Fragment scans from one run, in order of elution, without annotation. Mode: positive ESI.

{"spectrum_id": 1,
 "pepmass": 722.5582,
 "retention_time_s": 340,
 "peakList": [[378.289, 669], [379.313, 208], [396.324, 275], [414.282, 264], [415.324, 73], [576.348, 397], [577.305, 138], [578.353, 67], [704.395, 1000], [705.369, 421]]}

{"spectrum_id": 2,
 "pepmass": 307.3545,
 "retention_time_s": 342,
 "peakList": [[219.072, 933], [219.997, 90], [221.116, 39], [261.114, 61], [263.058, 1000], [264.043, 186], [264.834, 51], [273.128, 131], [288.052, 78], [289.968, 37]]}

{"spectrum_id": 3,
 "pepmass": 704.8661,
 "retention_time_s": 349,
 "peakList": [[364.262, 158], [380.345, 145], [396.312, 166], [398.341, 1000], [399.310, 183], [558.342, 470], [559.354, 188], [560.382, 908], [561.326, 203], [688.317, 394]]}

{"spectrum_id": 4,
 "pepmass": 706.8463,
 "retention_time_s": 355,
 "peakList": [[310.053, 16], [366.291, 13], [380.284, 48], [382.178, 17], [398.325, 564], [399.366, 111], [558.240, 14], [560.332, 1000], [561.344, 326], [562.258, 25]]}

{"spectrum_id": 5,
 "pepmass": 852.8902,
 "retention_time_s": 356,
 "peakList": [[366.430, 13], [380.218, 48], [380.317, 12], [398.302, 161], [399.297, 75], [412.272, 13], [560.273, 17], [706.437, 1000], [707.397, 271], [708.346, 95]]}

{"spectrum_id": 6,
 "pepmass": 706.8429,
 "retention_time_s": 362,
 "peakList": [[366.284, 20], [380.321, 54], [381.349, 11], [398.344, 440], [399.362, 121], [400.282, 15], [560.369, 1000], [561.350, 364], [562.369, 59], [704.384, 10]]}

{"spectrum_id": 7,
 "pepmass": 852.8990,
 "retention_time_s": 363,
 "peakList": [[366.374, 10], [380.372, 26], [398.305, 246], [399.319, 43], [560.334, 24], [561.330, 20], [706.439, 1000], [707.415, 486], [708.391, 119], [850.474, 13]]}

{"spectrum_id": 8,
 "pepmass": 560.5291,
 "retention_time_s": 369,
 "peakList": [[281.271, 36], [367.087, 35], [380.303, 148], [381.400, 36], [398.302, 1000], [399.340, 205], [541.135, 59], [542.309, 200], [542.986, 43], [543.285, 61]]}

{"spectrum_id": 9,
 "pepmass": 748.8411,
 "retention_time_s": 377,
 "peakList": [[398.311, 339], [399.295, 169], [426.304, 242], [560.332, 722], [561.328, 219], [588.317, 1000], [589.343, 464], [602.300, 291], [603.362, 156], [688.407, 636]]}

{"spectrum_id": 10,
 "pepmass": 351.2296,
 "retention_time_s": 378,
 "peakList": [[180.979, 67], [227.075, 42], [263.098, 62], [304.107, 45], [305.051, 42], [331.180, 199], [331.913, 60], [332.160, 104], [333.188, 1000], [334.177, 265]]}

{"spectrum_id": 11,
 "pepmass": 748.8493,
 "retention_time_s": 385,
 "peakList": [[380.315, 153], [398.298, 465], [426.369, 235], [560.345, 616], [588.316, 1000], [589.305, 449], [602.320, 357], [603.329, 168], [688.404, 567], [689.354, 191]]}

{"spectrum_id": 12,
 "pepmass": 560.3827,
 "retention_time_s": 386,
 "peakList": [[281.052, 115], [380.279, 152], [381.082, 92], [398.308, 1000], [399.278, 208], [441.153, 100], [541.165, 366], [542.258, 355], [543.246, 178], [544.147, 207]]}

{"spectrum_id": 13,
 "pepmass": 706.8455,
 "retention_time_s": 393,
 "peakList": [[380.288, 73], [398.350, 393], [399.327, 99], [560.337, 1000], [561.339, 313], [562.317, 86], [670.084, 42], [672.044, 44], [687.156, 56], [689.209, 52]]}

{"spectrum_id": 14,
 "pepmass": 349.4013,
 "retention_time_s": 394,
 "peakList": [[213.022, 129], [222.140, 275], [245.022, 141], [288.951, 163], [305.107, 135], [330.106, 221], [331.132, 1000], [332.149, 389], [334.074, 112], [339.117, 121]]}

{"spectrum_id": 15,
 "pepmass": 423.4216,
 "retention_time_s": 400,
 "peakList": [[261.127, 941], [262.089, 407], [342.897, 959], [351.241, 425], [363.966, 384], [365.116, 435], [376.054, 588], [378.208, 886], [404.327, 1000], [405.210, 445]]}

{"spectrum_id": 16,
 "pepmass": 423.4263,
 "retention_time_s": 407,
 "peakList": [[161.087, 34], [261.124, 53], [362.072, 34], [363.040, 1000], [364.028, 212], [365.039, 52], [404.129, 38], [405.041, 192], [406.091, 71], [407.152, 29]]}

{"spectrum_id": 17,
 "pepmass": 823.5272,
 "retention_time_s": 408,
 "peakList": [[422.180, 223], [423.198, 1000], [424.167, 57], [502.043, 60], [555.018, 57], [788.104, 57], [803.077, 61], [803.398, 89], [804.116, 102], [805.223, 135]]}

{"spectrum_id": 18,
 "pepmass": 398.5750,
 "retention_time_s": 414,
 "peakList": [[126.049, 306], [142.002, 377], [157.090, 1000], [159.046, 415], [211.170, 506], [253.295, 358], [271.304, 424], [288.178, 312], [328.053, 294], [368.249, 468]]}

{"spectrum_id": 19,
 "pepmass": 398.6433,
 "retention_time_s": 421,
 "peakList": [[126.061, 378], [142.086, 472], [157.077, 765], [171.088, 439], [183.084, 387], [211.096, 420], [253.104, 898], [327.235, 1000], [382.176, 436], [383.315, 589]]}

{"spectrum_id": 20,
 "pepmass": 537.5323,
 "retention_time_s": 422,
 "peakList": [[469.236, 28], [483.178, 88], [484.294, 29], [485.267, 16], [500.226, 14], [501.221, 1000], [502.234, 308], [503.185, 30], [519.218, 105], [520.188, 43]]}

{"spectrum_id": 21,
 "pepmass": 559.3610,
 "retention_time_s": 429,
 "peakList": [[398.259, 314], [401.215, 739], [491.164, 214], [509.203, 473], [523.177, 202], [527.191, 376], [540.128, 214], [541.199, 1000], [542.199, 464], [543.092, 385]]}

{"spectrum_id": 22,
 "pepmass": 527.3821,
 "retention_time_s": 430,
 "peakList": [[342.044, 420], [396.299, 222], [401.208, 508], [481.975, 279], [490.114, 210], [508.169, 656], [509.151, 946], [510.076, 1000], [510.247, 384], [511.113, 323]]}

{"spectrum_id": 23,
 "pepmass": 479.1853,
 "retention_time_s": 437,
 "peakList": [[426.316, 41], [433.300, 123], [434.275, 36], [435.277, 1000], [436.274, 312], [443.237, 31], [444.275, 64], [459.185, 29], [461.234, 48], [462.220, 106]]}

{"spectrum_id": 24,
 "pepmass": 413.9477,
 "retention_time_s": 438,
 "peakList": [[150.103, 961], [204.111, 999], [205.108, 223], [253.132, 331], [382.295, 735], [394.235, 278], [395.226, 857], [396.267, 1000], [397.219, 719], [412.295, 583]]}

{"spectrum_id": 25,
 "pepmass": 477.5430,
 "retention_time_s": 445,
 "peakList": [[167.026, 58], [423.276, 99], [424.291, 52], [433.241, 134], [441.259, 544], [442.280, 149], [443.336, 63], [458.249, 90], [459.267, 1000], [460.246, 214]]}

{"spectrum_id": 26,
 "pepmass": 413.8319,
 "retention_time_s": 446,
 "peakList": [[126.121, 78], [150.107, 88], [251.041, 96], [269.153, 240], [270.098, 97], [325.068, 81], [382.114, 147], [394.273, 1000], [395.283, 374], [396.194, 222]]}

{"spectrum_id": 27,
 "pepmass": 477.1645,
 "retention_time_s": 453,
 "peakList": [[293.122, 969], [294.134, 249], [349.142, 184], [433.283, 180], [441.274, 541], [442.253, 275], [457.275, 940], [458.281, 317], [459.234, 1000], [460.214, 294]]}

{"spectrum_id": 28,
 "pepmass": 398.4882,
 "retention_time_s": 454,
 "peakList": [[226.083, 439], [227.080, 815], [253.162, 437], [267.168, 307], [285.152, 511], [341.164, 689], [379.181, 1000], [380.210, 534], [381.243, 311], [382.299, 303]]}

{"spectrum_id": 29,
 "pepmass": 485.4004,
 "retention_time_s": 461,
 "peakList": [[269.106, 165], [333.234, 1000], [334.168, 151], [419.209, 447], [437.164, 271], [441.325, 154], [466.142, 233], [467.267, 846], [468.205, 397], [469.176, 474]]}

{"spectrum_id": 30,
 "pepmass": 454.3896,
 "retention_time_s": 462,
 "peakList": [[161.074, 408], [229.181, 282], [290.031, 207], [335.125, 221], [368.107, 513], [408.092, 193], [419.104, 290], [435.164, 394], [436.174, 1000], [437.220, 602]]}

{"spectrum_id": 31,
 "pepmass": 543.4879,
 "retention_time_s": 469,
 "peakList": [[218.958, 125], [401.217, 264], [409.136, 179], [443.125, 110], [469.301, 111], [511.132, 143], [524.183, 97], [525.206, 1000], [526.257, 415], [526.993, 131]]}

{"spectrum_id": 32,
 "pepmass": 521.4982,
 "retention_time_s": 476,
 "peakList": [[467.309, 74], [468.295, 66], [469.223, 73], [484.208, 32], [485.239, 1000], [486.291, 260], [487.175, 925], [488.212, 65], [503.197, 108], [504.266, 37]]}

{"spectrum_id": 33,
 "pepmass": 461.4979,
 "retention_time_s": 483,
 "peakList": [[333.238, 61], [334.178, 30], [389.215, 88], [417.265, 1000], [418.251, 264], [419.350, 94], [425.226, 130], [426.331, 65], [443.246, 186], [445.214, 61]]}

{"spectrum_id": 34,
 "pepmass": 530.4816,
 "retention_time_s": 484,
 "peakList": [[242.012, 192], [277.031, 196], [292.031, 1000], [293.037, 167], [321.042, 184], [466.193, 641], [467.197, 273], [511.162, 152], [512.181, 659], [513.101, 316]]}

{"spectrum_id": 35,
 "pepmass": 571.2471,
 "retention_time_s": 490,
 "peakList": [[497.017, 32], [511.023, 316], [512.041, 141], [527.964, 33], [539.035, 233], [539.993, 73], [540.947, 87], [555.995, 1000], [556.977, 388], [557.986, 52]]}

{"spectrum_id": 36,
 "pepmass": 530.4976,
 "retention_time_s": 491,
 "peakList": [[292.051, 169], [471.189, 107], [493.173, 254], [494.185, 232], [495.260, 161], [498.261, 385], [511.202, 448], [512.180, 1000], [513.201, 708], [514.217, 198]]}

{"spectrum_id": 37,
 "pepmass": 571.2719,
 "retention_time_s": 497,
 "peakList": [[511.025, 294], [512.026, 125], [525.066, 146], [539.009, 241], [540.042, 112], [553.022, 516], [553.988, 147], [554.982, 132], [555.981, 1000], [556.963, 295]]}

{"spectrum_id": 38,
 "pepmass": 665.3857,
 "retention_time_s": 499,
 "peakList": [[467.238, 88], [485.219, 1000], [486.264, 247], [503.265, 327], [551.279, 92], [552.281, 78], [607.282, 146], [645.362, 296], [646.290, 179], [647.213, 126]]}

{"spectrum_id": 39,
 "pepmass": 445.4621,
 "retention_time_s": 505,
 "peakList": [[169.053, 30], [203.146, 27], [259.208, 159], [260.238, 50], [271.221, 22], [319.067, 24], [385.165, 30], [409.253, 27], [427.237, 1000], [428.220, 210]]}

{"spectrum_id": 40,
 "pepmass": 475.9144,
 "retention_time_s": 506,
 "peakList": [[198.999, 120], [415.276, 396], [416.296, 63], [430.271, 50], [433.269, 694], [439.264, 249], [456.206, 64], [457.275, 1000], [458.260, 320], [459.256, 496]]}

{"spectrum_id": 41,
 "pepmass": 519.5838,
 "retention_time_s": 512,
 "peakList": [[227.076, 26], [401.235, 27], [451.230, 30], [469.258, 57], [483.226, 243], [484.178, 84], [485.215, 36], [501.244, 1000], [502.219, 324], [503.230, 54]]}

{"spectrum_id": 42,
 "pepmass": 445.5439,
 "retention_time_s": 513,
 "peakList": [[177.010, 25], [245.109, 35], [259.239, 79], [331.216, 24], [409.266, 132], [410.313, 72], [426.338, 69], [427.252, 1000], [428.251, 298], [429.238, 39]]}

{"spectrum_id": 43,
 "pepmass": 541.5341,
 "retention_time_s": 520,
 "peakList": [[234.971, 205], [299.145, 132], [314.201, 371], [383.220, 1000], [384.200, 202], [491.200, 78], [509.175, 840], [510.183, 209], [523.225, 405], [524.206, 118]]}

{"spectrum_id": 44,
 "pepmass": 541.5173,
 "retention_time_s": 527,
 "peakList": [[314.200, 317], [383.169, 1000], [384.161, 271], [441.195, 109], [491.165, 104], [509.132, 760], [510.144, 145], [523.203, 469], [524.227, 269], [526.032, 255]]}

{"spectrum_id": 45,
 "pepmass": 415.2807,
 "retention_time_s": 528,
 "peakList": [[119.076, 540], [231.114, 354], [269.116, 381], [271.150, 249], [295.072, 323], [315.159, 835], [316.160, 260], [395.239, 1000], [396.293, 664], [397.171, 394]]}

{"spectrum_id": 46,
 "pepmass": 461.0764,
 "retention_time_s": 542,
 "peakList": [[183.036, 52], [389.239, 88], [417.304, 368], [418.306, 96], [426.279, 1000], [427.293, 308], [428.234, 61], [441.264, 79], [442.270, 28], [443.269, 29]]}

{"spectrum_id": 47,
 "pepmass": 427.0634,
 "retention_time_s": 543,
 "peakList": [[147.112, 33], [159.068, 20], [173.056, 264], [174.104, 145], [175.122, 11], [243.153, 44], [244.155, 24], [245.164, 1000], [246.163, 159], [297.269, 31]]}

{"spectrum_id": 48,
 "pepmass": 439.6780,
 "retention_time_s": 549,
 "peakList": [[161.081, 1000], [162.104, 98], [279.206, 186], [359.282, 45], [377.241, 274], [378.248, 65], [395.264, 95], [403.269, 56], [421.289, 213], [422.282, 50]]}

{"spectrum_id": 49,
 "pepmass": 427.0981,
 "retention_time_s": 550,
 "peakList": [[173.091, 554], [174.128, 131], [231.125, 178], [243.208, 93], [245.167, 1000], [246.172, 71], [297.130, 135], [389.209, 89], [407.217, 189], [409.264, 303]]}

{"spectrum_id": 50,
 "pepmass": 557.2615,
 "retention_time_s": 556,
 "peakList": [[511.070, 27], [513.096, 67], [524.121, 23], [525.048, 469], [526.026, 371], [527.002, 86], [529.066, 26], [539.021, 1000], [539.998, 359], [541.061, 80]]}

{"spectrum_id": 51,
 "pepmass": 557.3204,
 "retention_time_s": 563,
 "peakList": [[497.249, 369], [498.233, 142], [507.193, 261], [525.069, 400], [526.010, 243], [529.221, 1000], [530.202, 279], [539.038, 774], [540.031, 222], [555.235, 124]]}

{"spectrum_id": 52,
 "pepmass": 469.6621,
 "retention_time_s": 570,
 "peakList": [[271.254, 281], [317.205, 910], [318.200, 165], [393.194, 195], [421.192, 597], [425.265, 255], [439.208, 222], [451.220, 1000], [452.210, 289], [453.227, 400]]}

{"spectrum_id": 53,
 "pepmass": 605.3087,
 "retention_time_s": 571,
 "peakList": [[326.029, 26], [383.215, 115], [384.185, 28], [443.235, 120], [444.186, 24], [545.209, 1000], [546.227, 343], [547.193, 55], [586.960, 22], [588.255, 48]]}

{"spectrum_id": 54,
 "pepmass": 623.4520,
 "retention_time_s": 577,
 "peakList": [[351.058, 108], [369.145, 324], [423.178, 1000], [424.182, 240], [441.171, 131], [477.245, 528], [495.183, 539], [551.142, 716], [552.089, 112], [569.225, 754]]}

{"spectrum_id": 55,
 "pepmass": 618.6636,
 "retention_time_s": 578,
 "peakList": [[201.048, 42], [329.118, 38], [401.207, 125], [402.130, 50], [529.206, 165], [530.191, 52], [583.209, 28], [601.201, 1000], [602.213, 251], [603.240, 37]]}

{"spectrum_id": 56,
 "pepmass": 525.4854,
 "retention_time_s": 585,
 "peakList": [[218.995, 556], [299.156, 427], [314.195, 513], [383.224, 544], [443.197, 319], [449.214, 604], [475.183, 205], [493.167, 327], [507.213, 1000], [508.246, 264]]}

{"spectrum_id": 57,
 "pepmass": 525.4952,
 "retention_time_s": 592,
 "peakList": [[219.006, 679], [299.130, 410], [314.157, 329], [383.297, 334], [443.216, 220], [449.302, 266], [475.087, 230], [493.156, 256], [507.217, 1000], [508.260, 232]]}

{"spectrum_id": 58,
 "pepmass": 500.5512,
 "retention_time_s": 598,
 "peakList": [[206.022, 28], [223.992, 300], [257.226, 30], [258.206, 19], [259.153, 43], [400.122, 53], [401.198, 20], [482.230, 1000], [483.227, 320], [484.151, 30]]}

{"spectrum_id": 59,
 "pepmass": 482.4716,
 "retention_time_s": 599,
 "peakList": [[205.989, 109], [224.021, 1000], [224.983, 102], [245.136, 66], [257.180, 81], [259.188, 173], [260.310, 66], [380.353, 344], [381.311, 135], [400.164, 169]]}

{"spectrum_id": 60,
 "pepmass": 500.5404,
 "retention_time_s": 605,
 "peakList": [[205.976, 43], [224.017, 218], [401.173, 127], [402.233, 48], [445.192, 136], [480.355, 209], [481.347, 405], [482.219, 1000], [483.233, 351], [484.217, 75]]}

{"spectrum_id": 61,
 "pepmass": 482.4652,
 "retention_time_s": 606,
 "peakList": [[205.972, 165], [224.009, 551], [224.994, 95], [349.248, 359], [380.295, 1000], [381.398, 160], [400.124, 85], [463.275, 232], [464.231, 346], [465.266, 156]]}

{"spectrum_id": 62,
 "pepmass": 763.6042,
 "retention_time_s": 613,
 "peakList": [[423.238, 139], [441.135, 122], [465.207, 89], [563.056, 98], [666.279, 96], [691.204, 325], [719.305, 1000], [720.251, 354], [744.277, 190], [746.274, 114]]}

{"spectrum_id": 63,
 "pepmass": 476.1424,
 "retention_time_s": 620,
 "peakList": [[191.983, 379], [217.979, 160], [270.036, 149], [314.060, 148], [354.088, 170], [441.319, 554], [442.281, 113], [457.294, 1000], [458.212, 711], [459.264, 155]]}

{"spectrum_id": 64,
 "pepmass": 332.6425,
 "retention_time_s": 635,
 "peakList": [[177.941, 29], [220.772, 25], [240.207, 1000], [241.303, 131], [296.227, 52], [302.991, 33], [304.119, 30], [313.118, 28], [313.335, 40], [314.189, 145]]}

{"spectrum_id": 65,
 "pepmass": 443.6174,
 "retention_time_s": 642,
 "peakList": [[153.077, 43], [167.023, 719], [167.946, 61], [223.126, 27], [237.175, 46], [343.153, 39], [383.160, 45], [425.262, 1000], [426.276, 260], [427.270, 77]]}

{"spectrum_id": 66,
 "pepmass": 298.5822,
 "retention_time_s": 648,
 "peakList": [[128.990, 313], [135.085, 495], [181.115, 357], [183.172, 953], [236.210, 581], [240.866, 561], [271.334, 271], [278.808, 315], [279.194, 871], [286.022, 1000]]}

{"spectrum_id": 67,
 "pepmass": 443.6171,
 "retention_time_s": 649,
 "peakList": [[167.045, 505], [168.030, 46], [169.043, 37], [195.085, 33], [223.098, 35], [231.230, 32], [424.227, 43], [425.284, 1000], [426.265, 199], [427.316, 27]]}

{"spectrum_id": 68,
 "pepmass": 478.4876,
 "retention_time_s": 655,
 "peakList": [[191.959, 1000], [217.986, 445], [246.967, 210], [248.053, 281], [270.056, 225], [312.060, 269], [336.081, 300], [354.074, 894], [356.100, 393], [460.198, 611]]}

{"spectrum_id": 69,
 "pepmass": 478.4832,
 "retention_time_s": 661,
 "peakList": [[191.961, 818], [217.977, 370], [246.983, 273], [269.985, 253], [312.029, 201], [336.055, 387], [338.118, 210], [354.078, 1000], [356.118, 372], [460.209, 513]]}

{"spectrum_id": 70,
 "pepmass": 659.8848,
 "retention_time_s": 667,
 "peakList": [[214.083, 391], [232.081, 831], [303.254, 1000], [402.325, 207], [412.323, 202], [430.263, 513], [641.318, 517], [642.313, 579], [643.409, 512], [644.308, 603]]}

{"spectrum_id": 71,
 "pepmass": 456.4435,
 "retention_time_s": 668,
 "peakList": [[231.205, 161], [232.224, 63], [292.076, 46], [294.069, 66], [326.173, 23], [386.204, 30], [400.142, 24], [438.225, 1000], [439.219, 273], [440.238, 31]]}

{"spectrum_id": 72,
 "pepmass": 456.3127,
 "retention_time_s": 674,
 "peakList": [[230.068, 140], [231.182, 231], [256.071, 65], [292.089, 59], [294.125, 62], [386.178, 45], [436.313, 383], [437.338, 117], [438.237, 1000], [439.190, 283]]}

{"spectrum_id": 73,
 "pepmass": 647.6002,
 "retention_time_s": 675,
 "peakList": [[441.268, 220], [512.168, 279], [578.254, 159], [596.285, 1000], [597.313, 341], [614.277, 737], [615.268, 204], [628.272, 823], [629.297, 393], [630.288, 366]]}

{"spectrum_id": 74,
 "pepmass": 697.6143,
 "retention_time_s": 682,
 "peakList": [[422.178, 154], [424.283, 110], [435.377, 192], [453.296, 142], [535.340, 146], [537.314, 132], [553.352, 1000], [554.327, 291], [555.338, 971], [556.359, 389]]}

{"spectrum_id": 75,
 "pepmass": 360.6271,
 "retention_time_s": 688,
 "peakList": [[144.986, 33], [232.803, 30], [245.116, 31], [251.178, 31], [268.298, 1000], [269.085, 35], [269.311, 44], [292.084, 31], [324.290, 28], [327.124, 66]]}

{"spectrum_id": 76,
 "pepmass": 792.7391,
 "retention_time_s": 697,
 "peakList": [[370.129, 256], [384.134, 698], [531.206, 755], [532.182, 266], [545.181, 210], [559.193, 898], [560.181, 297], [631.211, 1000], [632.240, 464], [645.226, 426]]}

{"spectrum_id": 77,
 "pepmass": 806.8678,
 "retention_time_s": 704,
 "peakList": [[266.094, 103], [284.114, 46], [384.165, 827], [385.157, 173], [402.177, 47], [545.220, 381], [546.198, 122], [645.258, 1000], [646.218, 287], [647.217, 41]]}

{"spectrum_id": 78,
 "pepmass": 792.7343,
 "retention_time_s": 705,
 "peakList": [[368.164, 170], [541.057, 182], [542.142, 154], [629.222, 1000], [629.445, 237], [630.271, 229], [631.164, 157], [784.351, 710], [785.360, 205], [790.398, 394]]}

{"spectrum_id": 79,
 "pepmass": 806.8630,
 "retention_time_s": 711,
 "peakList": [[266.099, 107], [284.091, 43], [384.137, 912], [385.168, 181], [402.173, 37], [545.211, 408], [546.169, 115], [645.224, 1000], [646.224, 384], [647.132, 46]]}

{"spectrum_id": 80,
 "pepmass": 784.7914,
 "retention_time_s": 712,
 "peakList": [[234.210, 49], [244.109, 344], [262.118, 1000], [263.066, 64], [362.165, 97], [505.127, 55], [523.260, 244], [541.085, 100], [623.196, 147], [753.234, 49]]}

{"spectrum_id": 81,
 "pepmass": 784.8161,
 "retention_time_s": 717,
 "peakList": [[234.071, 96], [244.108, 535], [245.113, 86], [262.124, 1000], [263.081, 98], [362.137, 132], [485.327, 88], [523.211, 226], [541.201, 156], [756.361, 81]]}

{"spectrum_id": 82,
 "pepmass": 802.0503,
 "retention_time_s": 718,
 "peakList": [[379.309, 11], [541.128, 13], [784.390, 1000], [785.335, 447]]}

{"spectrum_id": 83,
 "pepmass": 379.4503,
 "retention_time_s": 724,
 "peakList": [[145.061, 170], [159.128, 287], [185.102, 155], [199.141, 256], [213.142, 183], [239.144, 220], [253.164, 1000], [281.157, 196], [295.203, 731], [309.221, 917]]}

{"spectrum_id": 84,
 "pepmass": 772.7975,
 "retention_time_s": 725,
 "peakList": [[266.038, 119], [350.172, 365], [384.120, 930], [385.122, 158], [511.239, 434], [545.233, 205], [611.274, 1000], [612.265, 253], [645.253, 524], [754.326, 106]]}

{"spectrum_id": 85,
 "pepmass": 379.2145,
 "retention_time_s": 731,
 "peakList": [[157.106, 372], [159.113, 612], [171.074, 613], [197.149, 196], [251.079, 252], [253.133, 1000], [283.215, 165], [293.174, 204], [295.199, 335], [309.246, 247]]}

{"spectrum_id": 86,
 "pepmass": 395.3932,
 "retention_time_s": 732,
 "peakList": [[251.130, 315], [269.155, 336], [271.210, 139], [293.155, 239], [307.231, 191], [311.207, 1000], [312.184, 209], [325.237, 159], [377.282, 745], [378.271, 194]]}

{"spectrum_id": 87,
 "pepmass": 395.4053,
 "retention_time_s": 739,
 "peakList": [[227.137, 144], [251.139, 309], [268.201, 171], [269.213, 244], [293.167, 474], [307.181, 215], [311.249, 702], [337.259, 158], [376.278, 281], [377.272, 1000]]}

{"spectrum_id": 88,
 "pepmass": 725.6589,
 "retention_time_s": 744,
 "peakList": [[405.314, 157], [417.243, 137], [423.313, 80], [435.323, 1000], [436.299, 247], [453.294, 484], [454.298, 140], [707.162, 53], [707.515, 93], [708.408, 59]]}

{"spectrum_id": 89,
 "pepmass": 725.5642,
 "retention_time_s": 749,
 "peakList": [[405.289, 151], [417.287, 182], [423.284, 80], [435.301, 1000], [436.312, 267], [453.290, 685], [454.277, 91], [695.410, 92], [707.484, 168], [708.439, 110]]}

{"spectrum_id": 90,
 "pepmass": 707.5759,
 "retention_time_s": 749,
 "peakList": [[399.347, 149], [405.285, 162], [417.248, 493], [418.299, 162], [435.294, 1000], [436.298, 263], [453.325, 158], [689.436, 643], [690.138, 127], [690.435, 192]]}

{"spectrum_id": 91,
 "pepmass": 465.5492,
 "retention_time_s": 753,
 "peakList": [[280.120, 202], [281.017, 245], [379.233, 339], [390.397, 172], [394.397, 123], [421.234, 861], [446.224, 119], [447.227, 1000], [448.358, 607], [449.306, 279]]}

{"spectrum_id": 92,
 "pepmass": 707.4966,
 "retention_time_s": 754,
 "peakList": [[399.277, 206], [405.262, 118], [417.310, 440], [418.272, 149], [435.287, 1000], [436.256, 198], [453.303, 158], [671.451, 110], [689.389, 483], [690.387, 320]]}

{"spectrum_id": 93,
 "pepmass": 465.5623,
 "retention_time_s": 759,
 "peakList": [[171.147, 113], [239.064, 116], [316.183, 96], [421.181, 140], [423.179, 157], [436.991, 85], [447.252, 1000], [448.135, 92], [448.395, 140], [449.284, 123]]}

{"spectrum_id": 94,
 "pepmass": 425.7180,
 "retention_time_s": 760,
 "peakList": [[283.190, 177], [301.182, 384], [353.187, 190], [355.224, 209], [356.197, 149], [371.237, 186], [381.335, 144], [407.285, 532], [408.237, 172], [409.304, 1000]]}

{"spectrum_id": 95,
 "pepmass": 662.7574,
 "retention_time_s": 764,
 "peakList": [[348.180, 334], [434.260, 670], [462.252, 932], [463.228, 251], [530.256, 267], [548.306, 944], [549.307, 281], [563.307, 185], [576.263, 1000], [577.252, 276]]}

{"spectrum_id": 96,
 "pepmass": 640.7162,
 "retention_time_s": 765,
 "peakList": [[414.270, 81], [415.228, 42], [442.240, 532], [442.798, 44], [443.167, 159], [445.288, 83], [541.240, 1000], [542.191, 214], [612.351, 119], [613.365, 41]]}

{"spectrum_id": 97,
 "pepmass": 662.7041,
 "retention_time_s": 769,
 "peakList": [[348.142, 405], [434.260, 750], [462.239, 846], [463.168, 227], [530.273, 353], [548.282, 930], [549.282, 383], [576.244, 1000], [577.263, 231], [634.415, 201]]}

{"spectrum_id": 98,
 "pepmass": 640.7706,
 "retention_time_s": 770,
 "peakList": [[442.188, 429], [443.039, 119], [443.236, 106], [540.860, 152], [541.281, 1000], [542.238, 328], [555.221, 122], [612.311, 89], [621.344, 82], [622.283, 110]]}

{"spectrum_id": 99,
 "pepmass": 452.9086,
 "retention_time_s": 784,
 "peakList": [[184.191, 76], [295.109, 96], [309.185, 220], [310.354, 103], [312.369, 1000], [313.386, 137], [325.106, 172], [411.181, 283], [413.285, 121], [433.185, 70]]}

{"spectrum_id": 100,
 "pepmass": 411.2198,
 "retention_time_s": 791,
 "peakList": [[171.137, 48], [191.057, 127], [249.145, 100], [265.051, 61], [267.170, 80], [285.164, 50], [391.288, 71], [392.265, 50], [393.299, 1000], [394.250, 257]]}

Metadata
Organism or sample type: Fungi
Instrument: amaZon X
Preparation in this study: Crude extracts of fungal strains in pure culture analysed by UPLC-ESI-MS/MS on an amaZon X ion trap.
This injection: setting: root endosphere isolate; method: UPLC-ESI-MS/MS, amaZon X; material: crude extract of pure fungal culture
Project: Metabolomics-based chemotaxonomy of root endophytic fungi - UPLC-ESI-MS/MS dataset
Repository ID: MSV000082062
